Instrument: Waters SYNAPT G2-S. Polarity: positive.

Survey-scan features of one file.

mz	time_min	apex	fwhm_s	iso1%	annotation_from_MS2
698.4493	10.15	1.1e4	56	-
712.4533	10.15	1.1e4	50	-
662.4157	10.15	1.0e4	51	-
715.4570	10.15	8.2e3	67	108
761.4752	10.15	8.1e3	34	-
652.4146	10.15	8.0e3	21	-
676.9289	10.15	7.8e3	56	-
709.6050	10.15	7.5e3	25	-
766.8918	10.15	7.3e3	47	-
757.8849	10.15	6.8e3	25	-
638.4029	10.15	6.7e3	33	-
747.8078	10.15	5.5e3	33	-
750.2661	10.15	5.2e3	38	-
749.4858	10.22	1.2e4	51	-
699.4542	10.22	8.3e3	71	-
740.9674	10.22	7.5e3	30	-
740.2764	10.22	7.3e3	21	-
666.4297	10.22	6.4e3	54	-
804.0098	10.22	6.0e3	25	-
824.5339	10.28	1.1e4	65	-
739.2852	10.28	8.1e3	33	-
806.5216	10.28	7.9e3	17	-
738.2929	10.28	4.3e3	62	-
731.4734	10.36	1.1e4	47	-
721.4718	10.36	8.6e3	59	-
726.4527	10.36	7.9e3	37	-
722.8644	10.36	6.7e3	26	-
678.4425	10.36	6.1e3	38	-
789.5133	10.36	5.1e3	67	-
683.8531	10.36	4.5e3	22	-
758.5675	10.42	1.0e5	26	45	C42H81NO8P+
780.5492	10.42	5.0e4	26	48
796.5185	10.42	1.7e4	45	47
722.4702	10.42	1.2e4	69	-
713.4630	10.42	7.7e3	34	-
743.2758	10.42	7.6e3	22	-
751.8850	10.42	6.8e3	17	-
849.5440	10.42	6.1e3	42	-
721.8719	10.42	6.0e3	21	-
753.4760	10.42	6.0e3	62	-
